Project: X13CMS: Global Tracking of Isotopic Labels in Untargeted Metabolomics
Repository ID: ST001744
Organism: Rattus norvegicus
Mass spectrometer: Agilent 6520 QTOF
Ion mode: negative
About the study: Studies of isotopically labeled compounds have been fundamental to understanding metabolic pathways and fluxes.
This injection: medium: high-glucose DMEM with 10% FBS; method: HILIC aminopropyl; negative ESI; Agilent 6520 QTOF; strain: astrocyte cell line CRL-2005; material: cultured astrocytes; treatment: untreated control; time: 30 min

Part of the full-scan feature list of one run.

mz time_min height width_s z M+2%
423.052 25.52 5.1e3 55 - -
229.062 25.53 8.1e3 75 - -
270.081 25.53 2.9e3 7 - -
505.054 25.57 3.6e3 56 - -
393.063 25.57 2.2e3 64 - -
493.163 25.57 2.1e3 52 - -
257.106 25.60 4.8e3 5 - -
244.077 25.60 3.7e3 60 - -
311.062 25.60 2.2e3 8 - -
341.049 25.61 3.5e3 57 - -
201.059 25.61 2.3e3 8 - -
407.078 25.63 5.8e3 68 - -
314.180 25.64 2.7e3 9 - -
325.075 25.66 8.3e3 68 - -
411.161 25.66 3.5e3 45 - -
283.064 25.66 3.0e3 52 - -
225.096 25.68 8.9e3 50 1 -
273.087 25.68 2.4e3 59 - -
309.102 25.69 8.2e3 74 - -
241.084 25.69 6.6e3 71 - -
391.104 25.69 3.0e3 78 - -
376.958 25.69 2.4e3 20 - -
257.087 25.71 5.4e3 5 - -
245.067 25.71 4.0e3 57 - -
295.088 25.71 2.4e3 26 - -
525.301 25.71 2.1e3 90 - -
329.156 25.72 7.9e3 49 1 -
489.079 25.72 2.7e3 71 - -
365.067 25.72 2.3e3 44 - -
285.098 25.74 5.5e3 195 - -
267.090 25.74 2.8e3 93 - -
372.184 25.74 2.3e3 68 - -
201.061 25.74 2.2e3 15 - -
203.054 25.75 3.1e3 49 - -
227.196 25.77 3.5e3 75 - -
310.102 25.77 2.1e3 48 - -
395.187 25.80 2.7e3 48 - -
371.182 25.82 8.5e3 72 - -
228.102 25.82 5.8e3 68 - -
271.083 25.88 9.7e3 155 - -
909.313 25.88 2.3e3 42 - -
399.221 25.91 3.0e3 75 - -
278.983 25.93 3.4e3 202 - -
283.127 25.94 2.5e3 70 - -
270.072 25.96 5.8e3 31 - -
257.105 25.96 5.0e3 7 - -
167.068 25.96 2.8e3 68 - -
192.068 25.99 3.6e3 146 - -
211.062 26.00 3.1e3 128 - -
277.120 26.00 2.3e3 99 - -
229.065 26.02 5.5e3 9 - -
185.086 26.03 5.4e3 60 - -
339.155 26.03 2.3e3 47 - -
356.182 26.05 6.0e3 72 - -
256.084 26.05 3.0e3 144 - -
441.232 26.05 2.8e3 80 - -
360.987 26.07 2.2e3 16 - -
270.074 26.10 4.2e3 8 - -
201.060 26.10 2.2e3 7 - -
358.170 26.13 3.4e3 80 - -
331.177 26.14 3.4e3 84 - -
257.105 26.16 4.5e3 12 - -
257.069 26.18 6.9e3 23 - -
376.959 26.19 2.5e3 12 - -
325.157 26.24 8.0e3 105 - -
270.083 26.30 2.5e3 9 - -
257.069 26.33 7.2e3 89 - -
201.027 26.33 4.6e3 45 1 -
225.086 26.33 3.1e3 13 - -
376.960 26.36 2.2e3 77 - -
315.113 26.38 2.6e3 20 - -
360.985 26.38 2.5e3 32 - -
161.044 26.39 2.7e3 195 - -
196.070 26.41 2.7e3 70 - -
245.069 26.41 2.4e3 7 - -
250.076 26.50 2.5e3 106 - -
270.092 26.52 2.1e3 19 - -
245.066 26.55 2.1e3 26 - -
343.151 26.57 2.3e3 36 - -
179.053 26.69 7.9e3 297 - -
136.034 26.75 3.6e3 128 - -
229.064 26.77 3.1e3 31 - -
343.149 26.86 2.3e3 31 - -
151.025 26.99 9.6e3 45 - -
167.066 27.00 2.4e3 81 - -
360.985 27.05 2.2e3 26 - -
300.108 27.05 2.1e3 60 - -
325.067 27.08 3.3e3 17 - -
118.049 27.11 6.7e3 348 - -
301.094 27.18 6.5e3 116 - -
308.040 27.18 2.6e3 31 - -
325.063 27.27 3.0e3 55 - -
270.096 27.30 2.3e3 84 - -
336.966 27.36 3.0e3 45 - -
315.106 27.38 3.3e3 93 - -
87.009 27.47 9.6e3 128 - -
83.025 27.47 5.5e3 115 - -
269.086 27.58 5.3e3 92 - -
283.032 27.71 3.1e3 23 - -
299.075 27.79 2.6e3 46 - -
267.075 27.82 2.2e3 12 - -
275.105 27.86 2.9e3 83 - -
142.979 27.93 3.9e3 12 - -
283.028 27.96 4.2e3 80 - -
299.003 27.97 6.7e3 97 - -
84.010 28.00 2.1e3 46 - -
236.075 28.18 2.1e3 132 - -
158.998 28.19 5.0e3 13 - -
262.953 28.24 2.1e3 76 - -
214.938 28.25 2.3e3 69 - -
192.955 28.27 4.7e3 381 - -
246.980 28.27 2.1e3 90 - -
164.977 28.29 2.2e3 55 - -
114.980 28.30 4.7e3 278 - -
134.971 28.30 3.0e3 81 - -
56.996 28.32 3.2e3 44 - -
174.990 28.35 7.6e3 74 - -
181.008 28.35 7.5e3 279 - -
116.964 28.36 3.1e3 76 - -
203.020 28.39 4.7e3 58 - -
100.985 28.39 2.7e3 68 - -
159.001 28.46 5.6e3 19 - -
203.021 28.47 5.1e3 52 - -
198.966 28.49 2.4e3 37 - -
221.054 28.49 2.2e3 59 - -
202.026 28.50 6.0e3 92 - -
144.990 28.50 2.5e3 355 - -
236.990 28.55 6.2e3 94 - -
256.990 28.57 3.4e3 57 - -
176.043 28.61 2.3e3 54 - -
158.997 28.71 5.2e3 9 - -
217.076 28.80 3.5e3 18 - -
342.117 28.85 5.6e3 59 - -
158.997 28.94 4.2e3 10 - -
161.045 28.96 2.6e3 36 - -
143.015 28.97 3.6e3 15 - -
145.060 29.07 2.7e3 12 - -
245.042 29.07 2.3e3 45 - -
217.080 29.10 3.7e3 11 - -
165.039 29.11 8.6e3 193 - -
158.992 29.21 4.4e3 23 - -
291.090 29.24 2.3e3 70 - -
185.078 29.46 2.2e3 93 - -
158.990 29.47 4.6e3 65 - -
281.104 29.47 4.2e3 73 - -
239.065 29.50 2.4e3 47 - -
217.080 29.52 4.9e3 64 - -
190.070 29.57 3.5e3 71 - -
68.996 29.61 4.8e3 368 - -
389.114 29.63 6.4e3 58 1 -
405.088 29.63 2.9e3 51 - -
145.061 29.65 3.3e3 51 - -
239.063 29.68 2.3e3 16 - -
196.054 29.69 2.4e3 80 - -
362.104 29.69 2.1e3 63 - -
263.007 29.75 2.3e3 10 - -
207.067 29.79 8.7e3 479 - -
247.039 29.91 3.1e3 170 - -
196.984 29.96 2.8e3 48 - -
281.246 30.13 3.2e3 427 - -
176.045 30.19 2.7e3 177 - -
287.050 30.29 2.6e3 69 - -
143.019 30.30 3.8e3 84 - -
266.086 30.46 3.3e3 83 - -
143.024 30.51 3.6e3 23 - -
316.111 30.58 2.4e3 87 - -
247.039 30.77 3.4e3 26 - -
308.104 30.87 8.1e3 113 - -
173.004 30.88 2.6e3 8 - -
215.031 30.94 4.7e3 289 - -
143.027 30.94 3.4e3 8 - -
143.026 31.01 3.3e3 99 - -
254.959 31.01 3.2e3 214 - -
219.004 31.05 2.8e3 22 - -
314.975 31.08 2.8e3 49 - -
416.965 31.16 2.5e3 67 - -
416.969 31.18 2.3e3 27 - -
252.968 31.24 5.4e3 124 - -
247.039 31.24 3.4e3 80 - -
219.003 31.26 3.0e3 67 - -
241.013 31.27 3.3e3 52 - -
154.946 31.29 2.9e3 144 - -
220.994 31.30 3.0e3 96 - -
256.993 31.32 6.3e3 112 - -
374.988 31.32 5.0e3 68 - -
359.011 31.34 7.3e3 73 - -
237.991 31.35 6.4e3 96 - -
334.964 31.37 3.3e3 85 - -
332.980 31.38 2.4e3 59 - -
317.000 31.40 4.0e3 86 - -
254.952 31.40 3.8e3 107 - -
218.004 31.43 8.9e3 96 - -
208.934 31.43 2.8e3 67 - -
161.042 31.43 2.2e3 37 - -
173.005 31.44 3.6e3 39 - -
187.008 31.46 3.6e3 90 - -
394.977 31.48 3.4e3 76 - -
345.028 31.48 2.2e3 62 - -
360.013 31.49 2.1e3 72 - -
318.992 31.54 6.0e3 91 - -
381.003 31.54 2.6e3 85 - -
301.016 31.54 2.4e3 53 - -
258.979 31.55 3.5e3 126 - -
343.035 31.59 4.5e3 74 - -
314.973 31.59 2.1e3 47 - -
173.956 31.60 2.5e3 128 - -
283.026 31.62 8.8e3 93 - -
282.063 31.62 4.6e3 40 - -
232.924 31.63 2.2e3 101 - -
173.007 31.66 3.2e3 6 - -
378.998 31.68 2.3e3 69 - -
272.961 31.68 2.1e3 27 - -
241.010 31.69 3.0e3 11 - -
285.023 31.69 2.1e3 31 - -
221.055 31.71 3.6e3 114 - -
284.029 31.73 2.3e3 35 - -
161.011 31.73 2.2e3 25 - -
241.014 31.85 3.3e3 20 - -
156.002 32.01 3.9e3 359 - -
258.977 32.34 3.1e3 34 - -
161.011 32.34 2.1e3 21 - -
267.072 32.37 2.5e3 24 - -
280.102 32.38 2.2e3 45 - -
241.014 32.40 2.8e3 39 - -
285.097 32.45 3.6e3 28 - -
160.015 32.48 2.3e3 119 - -
114.980 32.60 2.7e3 102 - -
333.056 32.62 6.7e3 19 - -
132.981 32.65 3.0e3 119 - -
274.058 32.71 3.3e3 224 - -
95.980 32.76 4.5e3 156 - -
256.992 32.77 2.3e3 11 - -
143.028 32.79 3.2e3 12 - -
134.969 32.82 5.2e3 44 - -
116.960 32.85 3.9e3 42 - -
285.096 32.87 2.8e3 17 - -
56.996 32.88 5.4e3 25 - -
100.985 32.88 4.4e3 30 - -
117.003 32.88 3.0e3 68 - -
98.971 32.96 2.3e3 10 - -
208.018 32.98 2.2e3 8 - -
230.002 32.99 3.1e3 5 - -
287.046 33.02 1.0e4 15 - -
214.027 33.02 6.7e3 15 - -
169.029 33.02 2.3e3 11 - -
323.042 33.04 6.2e3 21 - -
339.018 33.04 3.6e3 8 - -
186.024 33.04 2.1e3 11 - -
508.047 33.07 2.3e3 10 - -
456.077 33.07 2.2e3 8 - -
114.019 33.09 2.3e3 10 - -
470.091 33.10 5.3e3 20 - -
486.068 33.10 5.1e3 21 - -
115.003 33.13 5.3e3 20 - -
302.062 33.16 6.6e3 22 - -
464.081 33.16 4.2e3 17 - -
244.014 33.18 8.9e3 29 - -
478.094 33.18 3.7e3 18 - -
500.078 33.21 6.9e3 21 - -
317.050 33.23 1.0e4 12 - -
229.044 33.23 2.9e3 31 - -
484.104 33.24 5.8e3 21 - -
293.097 33.26 4.1e3 17 - -
129.038 33.26 3.5e3 24 - -
333.051 33.26 3.4e3 22 - -
522.061 33.27 3.2e3 24 - -
506.087 33.30 3.3e3 22 - -
184.000 33.41 6.5e3 42 - -
186.024 33.41 2.1e3 15 - -
847.100 33.45 2.3e3 12 - -
831.127 33.46 7.5e3 14 1 17
202.020 33.51 3.5e3 39 - -
795.133 33.51 3.3e3 16 1 -
208.019 33.52 2.5e3 32 - -
684.076 33.55 4.6e3 17 - -
174.989 33.55 4.5e3 37 - -
562.030 33.55 3.0e3 17 - -
159.011 33.57 3.9e3 53 - -
143.028 33.66 2.5e3 5 - -
236.990 33.70 3.0e3 49 - -
135.030 33.73 2.2e3 46 - -
152.001 33.87 2.2e3 22 - -
181.005 33.93 2.2e3 5 - -
145.096 33.96 2.3e3 54 - -
181.006 34.01 2.2e3 22 - -
114.981 34.04 2.8e3 240 - -
174.988 34.09 3.5e3 29 - -
143.031 34.09 2.6e3 30 - -
288.115 34.13 2.3e3 23 - -
122.967 34.15 3.2e3 37 - -
260.021 34.16 3.5e3 23 - -
274.057 34.18 3.5e3 49 - -
247.044 34.20 2.4e3 30 - -
95.980 34.26 5.5e3 53 - -
329.109 34.34 2.4e3 21 - -
195.048 34.37 3.3e3 52 - -
181.001 34.38 2.1e3 17 - -
280.034 34.43 8.5e3 19 - -
425.142 34.43 7.9e3 17 1 -
144.976 34.43 5.2e3 48 - -
178.969 34.43 5.0e3 39 - -
644.172 34.43 4.1e3 16 1 -
548.186 34.45 5.2e3 14 - -
483.090 34.45 3.9e3 19 - -
142.995 34.45 3.3e3 44 - -
167.034 34.45 3.2e3 13 - -
118.951 34.45 2.5e3 27 - -
180.951 34.46 6.6e3 38 - -
228.062 34.46 5.8e3 21 - -
122.983 34.46 5.5e3 23 - -
427.122 34.46 5.2e3 19 1 -
365.121 34.46 3.2e3 19 - -
521.074 34.46 2.7e3 22 - -
324.080 34.46 2.5e3 27 - -
135.031 34.46 2.5e3 50 - -
274.100 34.48 2.7e3 24 - -
60.994 34.49 6.2e3 44 - -
266.038 34.49 3.9e3 25 - -
449.103 34.51 3.9e3 20 - -
169.045 34.51 3.5e3 24 - -
118.048 34.52 4.2e3 66 - -
304.116 34.63 2.6e3 8 - -
154.060 34.65 3.1e3 62 - -
145.096 34.74 2.7e3 92 - -
181.006 34.77 2.6e3 161 - -
194.928 34.81 2.7e3 8 - -
122.973 34.84 3.1e3 9 - -
247.042 34.91 2.4e3 45 - -
176.044 35.07 2.7e3 161 - -
248.075 35.15 3.5e3 39 - -
239.012 35.18 2.1e3 7 - -
194.933 35.20 3.0e3 29 - -
274.058 35.23 3.3e3 184 - -
247.041 35.24 2.4e3 10 - -
194.905 35.26 3.6e3 27 - -
179.050 35.32 3.2e3 203 - -
174.952 35.38 2.4e3 11 - -
174.954 35.42 2.5e3 48 - -
239.015 35.43 5.0e3 36 - -
122.967 35.45 3.9e3 236 - -
144.978 35.49 2.7e3 55 - -
194.904 35.52 4.2e3 9 - -
442.108 35.56 2.9e3 29 - -
281.057 35.59 2.5e3 26 - -
116.960 35.68 6.5e3 317 - -
174.954 35.70 2.8e3 19 - -
192.954 35.70 2.1e3 356 - -
194.932 35.74 3.6e3 22 - -
215.031 35.79 2.8e3 141 - -
174.957 35.81 2.8e3 9 - -
261.113 35.95 2.4e3 5 - -
100.985 35.96 8.6e3 366 - -
174.953 36.01 3.0e3 15 - -
193.052 36.06 4.3e3 390 - -
154.025 36.09 2.8e3 33 - -
194.931 36.10 3.8e3 30 - -
261.109 36.15 4.9e3 23 - -
344.029 36.17 2.7e3 56 - -
308.073 36.21 5.7e3 33 - -
166.956 36.24 2.6e3 249 - -
328.055 36.28 9.3e3 55 - -
350.037 36.31 2.1e3 50 - -
194.932 36.45 4.0e3 8 - -
247.042 36.45 2.6e3 186 - -
294.084 36.51 2.9e3 43 - -
194.910 36.85 6.2e3 13 - -
143.033 36.85 3.0e3 13 - -
199.967 36.88 7.3e3 26 - -
240.047 36.92 2.4e3 27 - -
330.077 36.95 4.1e3 31 - -
194.910 37.10 6.0e3 6 - -
194.904 37.18 5.4e3 6 - -
356.046 37.18 3.1e3 8 - -
376.031 37.20 2.6e3 38 - -
375.027 37.24 1.0e4 39 - -
356.048 37.29 3.6e3 32 - -
391.001 37.32 2.6e3 40 - -
174.955 37.40 3.5e3 82 - -
317.022 37.48 3.2e3 25 - -
194.932 37.49 3.8e3 12 - -
194.905 37.53 6.0e3 11 - -
667.183 37.53 3.7e3 31 1 -
176.043 37.57 2.6e3 68 - -
134.972 37.76 7.1e3 322 - -
232.972 37.78 2.4e3 114 - -
179.049 37.85 3.0e3 127 - -
215.031 38.06 2.1e3 80 - -
274.058 38.25 2.8e3 58 - -
178.966 38.25 2.3e3 97 - -
259.126 38.26 5.0e3 25 - -
289.106 38.29 2.3e3 21 - -
548.142 38.35 2.5e3 25 1 -
245.111 38.39 7.9e3 25 - -
528.161 38.42 4.3e3 24 - -
217.082 38.43 2.3e3 29 - -
203.065 38.47 4.7e3 32 - -
365.136 38.50 6.5e3 38 1 -
154.946 38.50 5.8e3 254 - -
116.928 38.50 5.6e3 122 - -
340.056 38.50 3.9e3 19 - -
